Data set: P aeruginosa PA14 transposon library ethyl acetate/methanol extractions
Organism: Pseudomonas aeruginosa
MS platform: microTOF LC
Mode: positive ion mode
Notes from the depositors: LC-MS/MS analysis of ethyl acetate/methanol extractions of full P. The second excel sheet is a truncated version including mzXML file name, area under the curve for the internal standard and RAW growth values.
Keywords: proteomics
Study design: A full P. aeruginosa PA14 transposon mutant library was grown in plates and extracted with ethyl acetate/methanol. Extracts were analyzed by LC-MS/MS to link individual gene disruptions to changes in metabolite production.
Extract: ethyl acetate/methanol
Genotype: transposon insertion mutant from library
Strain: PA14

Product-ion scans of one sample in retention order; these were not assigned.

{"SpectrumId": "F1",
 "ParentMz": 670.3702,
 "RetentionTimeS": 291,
 "mz_array": [103.9313,113.0584,135.1192,153.1260,171.1372,185.0839,203.0157,211.1317,221.0271,257.1068,275.1208,315.1022,357.1887,381.2625,391.1520,527.3218,561.2811,640.5006],
 "intensity_array": [28,24,29,100,90,22,35,31,29,28,25,42,42,90,28,58,25,25]}

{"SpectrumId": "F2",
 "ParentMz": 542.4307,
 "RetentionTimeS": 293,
 "mz_array": [123.1209,130.1569,175.0687,186.0541,214.0797,238.2276,255.2425,256.2583,286.1804,287.1833,288.1955,289.1939,290.2083,296.1797,352.0732,427.2297,471.1644,490.7343],
 "intensity_array": [3,4,5,5,3,3,14,6,69,21,100,18,4,4,4,4,3,3]}

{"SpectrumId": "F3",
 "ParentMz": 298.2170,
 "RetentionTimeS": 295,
 "mz_array": [146.0576,159.0684,160.0768,168.0802,172.0760,173.0826,175.0602,183.0691,184.0758,185.0806,186.0874,198.0921,199.0957,210.0962,212.1070,279.1963,296.2015,298.2176],
 "intensity_array": [2,31,5,3,26,2,2,2,40,21,9,4,4,5,3,2,16,100]}

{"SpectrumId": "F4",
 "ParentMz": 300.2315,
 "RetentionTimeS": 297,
 "mz_array": [158.0594,159.0677,160.0721,168.0802,172.0760,173.0791,184.0764,185.0820,186.0880,187.0938,198.0910,199.0970,298.2170,300.2328],
 "intensity_array": [2,25,3,4,16,3,26,18,7,2,3,1,63,100]}

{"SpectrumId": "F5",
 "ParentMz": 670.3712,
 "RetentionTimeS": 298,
 "mz_array": [71.0489,83.0523,85.0285,129.0560,135.1164,153.1271,171.0625,171.1369,189.1510,211.1312,239.0915,286.1794,305.1246,315.1077,381.2591,409.1803,503.2348,527.3199],
 "intensity_array": [17,14,16,34,15,77,15,78,15,17,21,17,20,72,100,18,33,15]}

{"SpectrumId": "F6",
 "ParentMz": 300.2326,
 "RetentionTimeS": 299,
 "mz_array": [159.0668,160.0717,168.0789,172.0745,173.0788,184.0758,185.0815,186.0900,198.0888,199.0952,200.1053,298.2174,300.2318],
 "intensity_array": [22,4,4,14,3,15,14,7,4,1,1,43,100]}

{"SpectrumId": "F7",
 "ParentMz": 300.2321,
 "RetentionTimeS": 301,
 "mz_array": [159.0668,160.0723,168.0777,170.0626,172.0755,173.0838,175.0634,184.0758,185.0810,186.0892,187.0907,198.0928,200.1069,212.1064,214.1232,298.2173,300.2327],
 "intensity_array": [26,3,2,1,14,3,1,16,10,3,1,2,1,1,1,36,100]}

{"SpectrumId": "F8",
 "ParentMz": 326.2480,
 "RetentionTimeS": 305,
 "mz_array": [146.0571,159.0668,160.0796,172.0754,173.0784,175.0598,177.0452,184.0762,185.0828,186.0818,190.0347,197.0744,198.0897,199.0962,200.1015,226.1164,324.2301,326.2478],
 "intensity_array": [5,21,10,54,13,5,9,26,12,8,7,7,21,19,10,9,65,100]}

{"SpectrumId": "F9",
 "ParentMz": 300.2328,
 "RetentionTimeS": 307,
 "mz_array": [158.0554,159.0682,160.0746,168.0814,172.0752,173.0805,184.0754,185.0822,186.0907,198.0900,214.1182,228.1410,298.2174,300.2323],
 "intensity_array": [1,20,2,1,12,2,8,8,3,1,1,1,19,100]}

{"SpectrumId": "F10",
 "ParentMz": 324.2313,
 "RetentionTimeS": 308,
 "mz_array": [159.0673,160.0766,168.0804,172.0734,173.0797,182.0957,183.0619,184.0757,185.0787,186.0876,198.0907,199.0962,200.1152,210.0890,215.1347,226.1263,302.1771,324.2335],
 "intensity_array": [63,11,7,82,16,9,15,41,14,9,39,22,5,11,5,12,5,100]}

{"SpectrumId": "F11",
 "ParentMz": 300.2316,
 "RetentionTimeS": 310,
 "mz_array": [143.0872,158.1895,159.0681,160.0743,160.9836,172.0733,173.0700,176.0734,184.0701,185.0774,186.0899,188.1095,212.0973,223.0882,227.0856,227.9894,263.1107,298.2140],
 "intensity_array": [13,11,45,11,10,36,14,23,34,37,21,16,12,11,16,13,11,100]}

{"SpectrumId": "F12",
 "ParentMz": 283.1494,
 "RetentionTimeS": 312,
 "mz_array": [114.9663,116.9658,147.0642,150.0241,155.0704,171.0185,174.0596,175.0629,186.0539,188.0740,189.0770,200.0747,202.0903,213.1384,216.0986,221.0651,227.0954,233.0609],
 "intensity_array": [14,11,15,10,11,11,33,20,100,34,10,21,10,10,13,13,13,10]}

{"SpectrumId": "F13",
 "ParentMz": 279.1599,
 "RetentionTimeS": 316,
 "mz_array": [121.0300,149.0236,150.0284,151.0261,167.0408,168.0391,172.0956,209.9678],
 "intensity_array": [12,100,12,4,5,2,2,2]}

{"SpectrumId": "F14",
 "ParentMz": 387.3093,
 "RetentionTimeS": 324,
 "mz_array": [83.0871,93.0733,95.0851,96.0859,97.1007,119.0919,155.0082,163.1499,181.1591,226.2507,255.2258,273.1366,282.3252,291.1434,324.3262,325.3274,383.2822,385.2982],
 "intensity_array": [10,14,11,9,11,11,9,35,26,9,9,9,8,8,100,31,8,29]}

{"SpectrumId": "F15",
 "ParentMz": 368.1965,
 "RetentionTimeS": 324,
 "mz_array": [100.1135,111.0812,135.0006,175.9888,185.0578,188.0965,197.1192,205.0368,207.1140,223.0311,273.1682,298.1790,310.2974,317.2413,324.3232,324.8513,325.3267,365.2788],
 "intensity_array": [5,6,6,5,7,11,7,5,7,8,5,4,8,5,100,2,14,5]}

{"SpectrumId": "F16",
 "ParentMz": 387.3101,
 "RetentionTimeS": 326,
 "mz_array": [73.0288,93.0670,97.0634,135.1189,153.1248,163.1471,174.1162,181.1565,199.1839,201.1124,243.1713,263.0234,286.1720,288.2028,324.3263,325.3261,328.1990,385.3042],
 "intensity_array": [9,6,7,9,29,21,6,10,7,6,6,8,5,6,100,26,8,10]}

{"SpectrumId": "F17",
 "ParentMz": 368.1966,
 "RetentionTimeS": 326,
 "mz_array": [81.0716,86.0943,100.1069,153.1630,171.1098,185.0575,221.0930,228.2009,244.1763,247.0534,257.1025,265.8220,267.2685,281.1157,293.2021,324.3225,325.3315,351.1992],
 "intensity_array": [7,9,6,7,8,5,6,5,8,5,6,6,6,6,6,100,18,7]}

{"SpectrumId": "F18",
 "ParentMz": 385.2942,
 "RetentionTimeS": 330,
 "mz_array": [83.0466,85.0862,95.0801,133.0967,154.1827,183.1811,222.9742,229.1944,245.0791,267.2589,324.3265,325.3262,326.3322,327.0840,362.1549,365.9129,382.2973,385.2904],
 "intensity_array": [4,5,8,6,4,4,4,3,4,3,100,32,10,3,6,6,4,23]}

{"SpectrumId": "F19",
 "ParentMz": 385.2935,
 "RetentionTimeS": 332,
 "mz_array": [83.0872,107.0871,119.0944,121.0992,125.1376,135.1118,146.0534,153.1285,154.1273,189.0244,287.2089,297.0026,324.3269,325.3269,326.3249,330.2123,383.3325,385.2893],
 "intensity_array": [3,8,3,3,3,3,4,5,4,4,3,3,100,40,6,3,4,25]}

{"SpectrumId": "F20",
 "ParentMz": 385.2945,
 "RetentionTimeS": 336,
 "mz_array": [81.0719,82.0704,95.0205,95.0857,107.0871,110.1027,122.0340,133.1041,135.1193,137.1276,153.1255,161.1284,171.1419,179.1433,233.0610,324.3236,325.3277,345.7386],
 "intensity_array": [7,6,6,8,5,5,6,5,10,20,11,11,8,6,5,100,26,8]}

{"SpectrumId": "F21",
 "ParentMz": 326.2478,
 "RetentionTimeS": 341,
 "mz_array": [85.0273,116.9890,159.0678,160.0715,168.0750,170.0943,172.0766,177.0050,184.0763,185.0837,186.0888,198.0776,207.1231,255.1239,259.2435,283.2040,284.2025,326.2460],
 "intensity_array": [6,6,24,5,7,5,7,5,14,16,19,6,5,6,6,6,6,100]}

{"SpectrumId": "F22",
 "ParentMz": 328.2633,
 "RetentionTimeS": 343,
 "mz_array": [151.1191,159.0726,165.0038,172.0777,174.0577,184.0764,185.0847,186.0825,187.1535,203.1428,213.0766,221.1176,227.0857,263.1191,305.1445,326.2539,326.3892,328.2622],
 "intensity_array": [7,31,10,7,11,13,7,8,8,8,7,9,10,8,7,21,9,100]}

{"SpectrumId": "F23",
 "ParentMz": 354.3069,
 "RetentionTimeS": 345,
 "mz_array": [81.0660,113.0828,117.0717,159.0694,172.0755,173.0822,199.1019,201.9724,215.1344,219.0130,228.1530,304.1856,311.3086,313.2235,324.3194,339.3321,352.2576],
 "intensity_array": [33,30,31,58,100,39,27,35,25,35,29,35,23,33,72,29,39]}

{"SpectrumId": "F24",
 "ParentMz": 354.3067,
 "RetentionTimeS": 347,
 "mz_array": [93.0425,145.0996,159.0646,172.0726,174.9840,184.0793,186.0884,219.0037,239.0938,254.1678,258.1773,266.2176,271.1282,273.1577,284.2189,325.3306,349.2197,352.2628],
 "intensity_array": [33,44,47,100,29,37,77,30,41,39,43,39,29,59,40,44,43,66]}

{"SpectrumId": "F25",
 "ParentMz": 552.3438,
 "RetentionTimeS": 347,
 "mz_array": [71.0489,85.0273,111.1148,135.1169,153.1313,171.1402,181.1592,199.1689,211.1310,239.1610,286.1784,340.3141,357.1857,382.4590,409.2928,410.2855,411.2544,416.7146],
 "intensity_array": [15,25,15,25,22,31,24,47,38,21,19,22,92,17,100,16,14,14]}

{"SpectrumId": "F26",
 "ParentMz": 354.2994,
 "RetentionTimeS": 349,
 "mz_array": [81.0661,95.0143,105.0716,117.0788,118.0740,149.0965,159.0620,161.1051,172.0730,173.0837,186.0938,198.1319,214.1167,215.0037,228.1244,242.1591,329.3210,352.2579],
 "intensity_array": [26,22,23,22,23,23,54,22,100,40,26,19,25,41,22,22,26,76]}

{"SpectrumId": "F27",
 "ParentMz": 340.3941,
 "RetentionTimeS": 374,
 "mz_array": [163.0601,175.1520,178.1681,190.0415,191.0270,202.0895,300.0961,322.3583,324.3642,338.2867,340.3918],
 "intensity_array": [7,7,7,6,6,5,10,5,6,6,100]}

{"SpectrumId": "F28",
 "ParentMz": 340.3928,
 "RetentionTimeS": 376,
 "mz_array": [107.0800,145.0454,175.0593,186.0557,188.0696,189.0674,199.9386,223.1065,256.1422,267.1639,270.1835,270.3302,272.1358,283.2568,285.2665,325.1685,340.3918],
 "intensity_array": [8,9,10,8,5,6,6,9,9,7,9,8,6,6,6,10,100]}

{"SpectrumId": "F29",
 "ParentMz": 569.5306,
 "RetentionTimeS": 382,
 "mz_array": [69.0695,75.0250,117.0716,121.0989,130.0475,163.1174,191.1419,276.1574,286.1795,294.0542,311.2937,313.2885,314.3071,317.2499,368.3545,479.2498,551.5272,569.5336],
 "intensity_array": [6,7,7,7,6,9,8,8,11,10,11,12,8,19,27,7,9,100]}

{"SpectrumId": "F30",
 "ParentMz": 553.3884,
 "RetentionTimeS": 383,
 "mz_array": [110.0823,183.1547,188.0787,213.1193,262.2486,263.1888,270.1839,276.1574,286.1720,295.1920,299.0707,312.1636,313.1801,315.1891,348.1597,377.9218,550.6144,551.6335],
 "intensity_array": [10,9,11,9,10,25,24,9,18,11,11,11,100,10,10,10,38,30]}

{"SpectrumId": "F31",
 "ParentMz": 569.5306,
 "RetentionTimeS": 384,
 "mz_array": [95.0159,109.1013,117.0370,131.0877,132.0907,147.0793,163.1418,205.1733,239.0833,265.0638,286.1772,294.0618,317.2470,368.3503,551.5267,567.2571,567.3837,569.5319],
 "intensity_array": [8,6,7,11,6,9,5,5,6,7,5,12,8,5,8,7,6,100]}

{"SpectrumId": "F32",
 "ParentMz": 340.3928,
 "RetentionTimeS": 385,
 "mz_array": [95.0886,175.0595,188.0786,200.0741,211.2251,215.1433,243.1712,245.1334,253.1419,254.1672,299.2469,333.2182,340.3953],
 "intensity_array": [17,10,10,10,8,10,5,5,8,12,6,6,100]}

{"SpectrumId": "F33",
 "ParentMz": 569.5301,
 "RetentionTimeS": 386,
 "mz_array": [95.0762,111.0610,129.0753,131.0891,135.0805,143.0947,211.0957,294.0606,295.0687,313.2997,317.2495,327.0570,331.3006,340.2484,350.1609,450.7318,567.2580,569.5303],
 "intensity_array": [5,5,7,7,6,6,6,25,5,7,21,5,7,5,6,6,18,100]}

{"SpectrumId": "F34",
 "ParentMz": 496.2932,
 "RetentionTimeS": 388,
 "mz_array": [105.0716,137.1347,171.0853,185.1360,190.0952,204.0525,214.0608,247.2044,309.1310,311.1292,351.2121,365.7910,367.1944,453.8507,478.4281,485.1720,493.2930,496.2952],
 "intensity_array": [6,5,9,6,8,5,6,10,5,6,7,5,7,8,5,5,6,100]}

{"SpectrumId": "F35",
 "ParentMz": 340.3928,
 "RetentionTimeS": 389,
 "mz_array": [195.1020,199.2101,213.1385,240.1497,267.1818,280.2621,287.2737,288.1928,297.2444,306.2797,338.2532],
 "intensity_array": [58,61,100,61,53,68,61,66,68,61,68]}

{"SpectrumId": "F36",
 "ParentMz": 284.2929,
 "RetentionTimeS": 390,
 "mz_array": [65.0407,67.0452,91.0489,120.0612,175.0612,181.0990,183.0687,186.0527,192.0598,197.0833,198.0869,200.0688,201.0783,226.0990,227.0990,252.1151,282.1599,284.2954],
 "intensity_array": [9,12,9,9,49,10,22,64,13,9,10,18,11,57,20,13,36,100]}

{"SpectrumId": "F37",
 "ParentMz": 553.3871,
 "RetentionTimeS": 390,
 "mz_array": [228.1531,263.2099,270.1843,282.2073,286.1724,295.1267,298.3496,300.3622,306.3016,313.1789,314.0250,314.1797,461.3359,496.2841,517.7407,550.6226,551.6324,553.3864],
 "intensity_array": [13,12,9,9,8,9,30,7,6,100,6,17,10,8,8,89,46,27]}

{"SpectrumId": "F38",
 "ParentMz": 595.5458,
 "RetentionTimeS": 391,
 "mz_array": [95.0825,109.0998,119.0665,163.1502,177.1322,198.0958,244.1568,286.1801,298.2229,306.1232,340.3192,343.2593,392.2946,426.1490,450.2721,577.5332,593.3363,595.5458],
 "intensity_array": [11,9,8,10,10,9,10,8,8,9,10,15,13,10,8,10,9,100]}

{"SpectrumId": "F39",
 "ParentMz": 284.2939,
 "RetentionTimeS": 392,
 "mz_array": [84.0891,95.0822,100.0749,102.0930,105.0646,120.0512,135.1112,175.0637,179.1052,186.0541,188.0719,196.0728,197.0826,200.2000,226.0959,266.1333,282.1606,284.2942],
 "intensity_array": [5,10,6,10,10,9,5,15,5,64,9,8,6,6,64,5,19,100]}

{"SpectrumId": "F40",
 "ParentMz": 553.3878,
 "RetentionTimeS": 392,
 "mz_array": [81.0715,83.0868,175.0592,203.1783,243.1343,263.1969,273.2093,284.2926,298.3409,299.0480,299.2244,299.3535,313.1785,314.1761,336.2381,550.6256,551.3348,551.6282],
 "intensity_array": [9,8,10,7,13,13,7,13,9,8,8,8,100,12,8,93,36,37]}

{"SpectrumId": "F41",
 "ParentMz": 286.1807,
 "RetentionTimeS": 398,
 "mz_array": [83.0463,132.0394,146.0606,147.0713,159.0642,162.0688,172.0699,173.0747,175.0608,176.0679,186.0569,187.0595,188.0671,199.1195,200.0618,203.0978,214.0787,284.2982],
 "intensity_array": [6,4,9,10,4,4,6,4,100,4,66,16,14,4,5,5,5,13]}

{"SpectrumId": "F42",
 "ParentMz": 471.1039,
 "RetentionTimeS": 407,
 "mz_array": [116.0562,172.1160,173.1158,174.1102,216.1359,256.1838,284.1810,311.3199,427.2946,468.4414,469.3336,469.4442],
 "intensity_array": [11,100,10,13,10,14,11,8,11,17,8,15]}

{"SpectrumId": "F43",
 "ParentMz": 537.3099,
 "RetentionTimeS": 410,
 "mz_array": [205.0732,207.0313,249.1319,260.1678,263.1063,306.2234,315.1102,386.3454,405.2137,424.3611,431.2697,451.2733,535.3410,537.3103],
 "intensity_array": [7,7,8,6,6,7,8,7,11,7,5,7,8,100]}

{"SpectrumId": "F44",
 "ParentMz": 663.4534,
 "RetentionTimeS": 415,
 "mz_array": [147.1171,251.0546,307.1166,327.0835,383.1398,384.1397,439.2015,440.2074,441.2099,495.2644,496.2675,497.2753,551.3281,552.3321,553.3328,607.3922,608.3997,609.3900],
 "intensity_array": [5,2,2,5,24,8,48,13,3,100,23,3,73,23,5,23,7,3]}

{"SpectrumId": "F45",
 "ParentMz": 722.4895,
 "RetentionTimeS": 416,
 "mz_array": [383.1377,439.2009,440.1990,495.2666,496.2654,551.3301,552.3385,607.3950,608.4076,609.3992,663.4592,664.4662,683.2370,684.2396,685.4372,686.4415,703.4385,719.5761],
 "intensity_array": [5,6,6,26,6,18,4,14,7,3,4,5,9,5,100,11,7,3]}

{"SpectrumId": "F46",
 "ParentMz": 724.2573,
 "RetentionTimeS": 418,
 "mz_array": [439.1959,495.2679,496.2766,551.3296,552.3309,607.3917,663.4525,667.1993,683.2312,684.2334,685.2313,685.4382,686.4424,687.4512,703.4497],
 "intensity_array": [3,7,3,3,3,5,3,2,16,6,9,100,28,4,3]}

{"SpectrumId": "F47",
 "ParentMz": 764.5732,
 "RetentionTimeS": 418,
 "mz_array": [102.1292,103.1338,138.0921,157.0856,184.0798,326.2700,327.0815,333.9767,431.3376,432.3443,440.1996,446.2654,511.3515,536.6661,552.3282,607.3854,609.3992,664.4471],
 "intensity_array": [100,8,7,6,9,7,11,7,7,15,12,7,7,11,6,12,8,7]}

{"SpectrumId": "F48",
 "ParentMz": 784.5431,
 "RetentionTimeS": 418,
 "mz_array": [118.1159,122.0975,123.0933,124.0872,162.1022,213.1855,287.1987,363.0296,393.2969,413.2671,414.2790,449.2328,495.2559,551.3181,607.3853,608.3875,609.3678,663.4402],
 "intensity_array": [5,100,9,17,4,4,5,5,23,15,4,5,8,5,7,6,4,5]}

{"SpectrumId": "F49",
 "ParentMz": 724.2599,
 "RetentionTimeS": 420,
 "mz_array": [439.2110,495.2622,496.2635,551.3276,607.3893,668.2048,683.2330,684.2308,685.2275,685.4363,686.2305,686.4391,687.4395,703.4482],
 "intensity_array": [2,6,4,4,5,2,19,4,7,100,3,33,3,4]}

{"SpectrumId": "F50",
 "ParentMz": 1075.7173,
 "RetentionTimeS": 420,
 "mz_array": [301.1368,411.3388,412.3614,413.2672,414.2672,415.2769,608.3931,685.4370,686.4401,687.4447,703.4467],
 "intensity_array": [3,3,3,77,16,4,3,100,36,9,3]}

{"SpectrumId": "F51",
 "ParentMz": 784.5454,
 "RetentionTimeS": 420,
 "mz_array": [116.1565,117.0858,122.0967,123.0947,124.0967,161.1295,249.1527,281.7048,393.2983,394.3014,413.2637,414.2676,439.2499,495.2518,551.3391,607.3829,663.4497,729.3029],
 "intensity_array": [7,6,100,12,6,5,5,6,68,21,60,16,5,9,7,9,8,10]}

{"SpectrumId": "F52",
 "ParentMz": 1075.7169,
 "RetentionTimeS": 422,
 "mz_array": [186.1429,301.1427,411.3140,412.3878,413.2640,414.2665,415.1795,415.2766,422.3407,508.7287,545.7087,607.5563,664.4498,685.4338,686.4386,687.4398,704.4308],
 "intensity_array": [2,4,6,4,90,23,3,5,2,2,3,2,4,100,38,10,2]}

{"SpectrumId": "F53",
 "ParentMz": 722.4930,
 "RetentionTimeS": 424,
 "mz_array": [203.1055,383.1401,384.8420,425.2004,439.2004,495.2596,496.2738,551.3210,552.3332,607.3870,608.3870,663.4526,664.4556,672.5067,685.4304,686.4409,703.4390,714.8080],
 "intensity_array": [4,9,4,4,21,24,8,48,6,36,12,6,6,3,100,19,11,5]}

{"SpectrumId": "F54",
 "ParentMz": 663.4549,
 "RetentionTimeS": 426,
 "mz_array": [147.1175,251.0479,327.0728,363.1638,383.1370,384.1402,439.1995,440.2047,495.2622,496.2654,497.2690,551.3264,552.3304,553.3286,607.3876,608.3904,609.4072,663.4554],
 "intensity_array": [3,2,9,3,31,11,49,13,100,30,4,89,18,5,27,15,4,4]}

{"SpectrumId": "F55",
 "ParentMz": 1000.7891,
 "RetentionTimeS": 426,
 "mz_array": [340.3953,383.1465,439.1943,440.1989,495.2622,496.2628,497.2726,551.3240,552.3303,553.3310,600.0987,607.3876,608.3865,609.3932,663.4492,664.4525,665.4494,706.6506],
 "intensity_array": [3,4,11,5,99,29,4,79,31,4,3,93,32,10,100,46,12,3]}

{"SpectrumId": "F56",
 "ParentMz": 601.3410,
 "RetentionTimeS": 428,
 "mz_array": [90.9695,172.1113,469.2399,598.3248,599.3144,601.3375],
 "intensity_array": [6,6,5,6,13,100]}

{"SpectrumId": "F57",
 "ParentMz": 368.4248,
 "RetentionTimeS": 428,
 "mz_array": [335.2567,368.4206],
 "intensity_array": [5,100]}

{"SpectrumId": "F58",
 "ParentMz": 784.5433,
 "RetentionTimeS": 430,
 "mz_array": [122.0966,123.0947,124.0918,125.0879,387.2745,495.2623,510.3284,551.3464,552.3430,607.3774,663.4277],
 "intensity_array": [100,17,13,8,6,8,4,7,6,7,6]}

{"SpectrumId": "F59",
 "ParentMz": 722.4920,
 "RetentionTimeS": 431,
 "mz_array": [272.8004,313.2584,383.1300,439.1986,440.2136,484.3308,495.2656,496.2682,551.3229,552.3272,607.3842,608.3884,663.4451,664.4573,665.4446,685.4376,686.4452,706.8935],
 "intensity_array": [4,3,6,14,4,3,33,12,13,8,19,13,9,8,3,100,6,3]}

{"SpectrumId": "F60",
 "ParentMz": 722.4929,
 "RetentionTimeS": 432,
 "mz_array": [327.0693,383.1415,384.1363,439.2041,440.2099,495.2647,496.2621,519.4835,551.3276,552.3474,553.3314,607.3931,608.3967,663.4578,664.4595,685.4344,686.4471,703.4331],
 "intensity_array": [4,5,7,22,11,37,12,6,39,10,5,25,14,13,10,100,13,5]}

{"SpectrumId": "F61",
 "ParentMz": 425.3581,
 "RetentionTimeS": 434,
 "mz_array": [156.0960,391.2727,393.2675,405.2781,407.2845,408.2919,410.4145,423.1896,423.3289,425.3576],
 "intensity_array": [7,5,5,8,18,6,6,7,71,100]}

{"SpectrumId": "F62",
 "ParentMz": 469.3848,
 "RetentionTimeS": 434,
 "mz_array": [157.1170,160.1114,172.1186,275.1736,426.3385,427.2815,428.3495,429.3130,431.3362,433.3906,465.3700,466.4366,467.3799,469.3838],
 "intensity_array": [5,5,24,7,8,7,6,5,7,7,7,10,9,100]}

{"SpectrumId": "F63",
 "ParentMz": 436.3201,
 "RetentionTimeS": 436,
 "mz_array": [119.0880,133.0972,165.1602,238.0710,318.0836,324.2753,325.2057,327.3012,364.2337,380.2605,380.3944,381.2631,406.2782,420.2849,421.3029,423.2875,434.3527,436.3228],
 "intensity_array": [3,3,3,4,3,2,2,2,4,15,2,5,4,7,4,2,3,100]}

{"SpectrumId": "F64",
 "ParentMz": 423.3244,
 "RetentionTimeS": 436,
 "mz_array": [142.0681,160.0961,194.0092,225.1410,265.2006,324.1861,333.0810,355.0107,365.2441,391.3141,393.2703,395.2820,407.2911,408.3144,409.0489,409.3068,421.3270,423.3256],
 "intensity_array": [5,4,4,5,3,5,4,6,3,4,5,6,16,5,4,4,11,100]}

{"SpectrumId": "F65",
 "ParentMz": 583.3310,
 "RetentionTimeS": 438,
 "mz_array": [97.1011,115.0601,121.0995,164.1620,199.1477,300.3413,363.1512,373.3281,441.2168,497.2956,498.2829,499.2869,541.3280,565.2112,580.2676,581.2319,581.5220,583.3340],
 "intensity_array": [4,6,7,6,4,8,6,4,4,9,4,4,5,5,4,4,7,100]}

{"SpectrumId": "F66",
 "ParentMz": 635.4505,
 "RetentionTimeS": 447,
 "mz_array": [102.1260,459.2978,509.3112,518.4511,534.5541,632.4657,635.4491],
 "intensity_array": [17,6,9,7,5,5,100]}

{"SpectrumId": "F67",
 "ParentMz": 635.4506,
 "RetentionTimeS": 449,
 "mz_array": [171.0685,251.0375,296.3218,363.2473,364.2807,414.2980,509.3022,511.3069,635.4559],
 "intensity_array": [6,6,7,8,6,6,16,6,100]}

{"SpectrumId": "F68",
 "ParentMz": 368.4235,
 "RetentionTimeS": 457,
 "mz_array": [122.1095,205.7830,324.3649,352.4142,368.4187],
 "intensity_array": [9,11,5,5,100]}

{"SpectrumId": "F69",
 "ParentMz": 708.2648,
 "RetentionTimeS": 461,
 "mz_array": [235.0778,279.1051,299.0139,317.0215,335.0301,433.1052,446.0431,479.0657,492.3691,651.1945,665.4813,667.2300,668.2383,668.7082,669.2235,670.2317,685.2395,708.2642],
 "intensity_array": [10,11,15,15,12,11,12,11,9,18,10,100,42,9,52,14,17,15]}

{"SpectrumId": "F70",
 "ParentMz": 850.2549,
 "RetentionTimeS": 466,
 "mz_array": [91.0575,223.0623,225.0406,267.0069,281.0544,285.0100,299.0604,300.0590,355.0717,356.0677,357.0685,359.0275,371.0960,372.1016,373.0795,429.0901,430.0868,431.0830],
 "intensity_array": [12,27,21,11,21,24,65,17,100,34,28,41,36,13,10,22,12,9]}

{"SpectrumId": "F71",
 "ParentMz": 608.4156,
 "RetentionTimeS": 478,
 "mz_array": [97.1070,227.2010,283.3115,315.2124,334.2787,340.0020,404.2908,453.3752,475.3062,481.1085,605.3759,606.6626,608.4185],
 "intensity_array": [7,8,6,6,8,6,6,6,4,10,6,6,100]}

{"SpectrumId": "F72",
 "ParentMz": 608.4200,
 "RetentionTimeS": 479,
 "mz_array": [114.0914,161.1138,215.1168,269.0448,277.2407,415.0526,427.4417,475.3257,532.3784,605.4256,606.3702,608.4200],
 "intensity_array": [4,3,2,3,3,2,4,4,3,4,4,100]}
